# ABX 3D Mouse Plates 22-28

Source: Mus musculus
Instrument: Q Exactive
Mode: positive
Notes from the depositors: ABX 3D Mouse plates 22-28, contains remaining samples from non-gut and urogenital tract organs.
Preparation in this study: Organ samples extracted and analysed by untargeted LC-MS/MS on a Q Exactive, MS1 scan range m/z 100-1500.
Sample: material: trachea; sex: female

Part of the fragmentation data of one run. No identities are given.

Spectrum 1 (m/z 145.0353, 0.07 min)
**>20%** 122.019
**<20%** 121.966	84.960	97.008	104.009	126.956	62.930

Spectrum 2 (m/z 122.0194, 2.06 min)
**>20%** 122.019
**<20%** 97.008	78.997	99.003	104.008	116.967	60.987	80.945	100.024	62.929

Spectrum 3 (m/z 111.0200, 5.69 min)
**>20%** 88.004	87.004	97.010	89.002
**<20%** 70.942	77.999	98.007	88.952	78.999

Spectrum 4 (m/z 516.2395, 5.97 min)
**>20%** 473.198	455.186	210.969	154.942
**<20%** 319.194	228.978	104.107	319.085	396.757	136.931

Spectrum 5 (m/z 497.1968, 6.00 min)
**>20%** 479.188	343.195	184.074
**<20%** 172.953	210.968	154.942	480.189	228.979	104.107	497.202

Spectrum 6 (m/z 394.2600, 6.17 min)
**>20%** 394.264
**<20%** 314.692	133.994	74.061	58.088

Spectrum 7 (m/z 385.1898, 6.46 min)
**>20%** 283.158	265.147
**<20%** 301.169	339.184	284.162	182.132

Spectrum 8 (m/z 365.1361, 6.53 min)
**>20%** 365.136
**<20%** 126.022	153.093	178.791

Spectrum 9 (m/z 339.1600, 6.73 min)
**>20%** 275.115	293.126	174.990	116.972	173.011	189.006	227.083	283.146	158.995	177.006

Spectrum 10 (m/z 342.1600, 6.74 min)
**>20%** 301.141	118.967	277.111
**<20%** 175.006	191.001	295.121	176.985	179.001	147.011	57.070

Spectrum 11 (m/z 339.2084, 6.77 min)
**>20%** 283.145	227.083	69.070
**<20%** 56.965	284.150	292.836	61.046	65.884

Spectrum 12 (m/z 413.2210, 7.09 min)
**>20%** 311.189	293.179
**<20%** 367.215	312.192	329.199	294.183	334.206
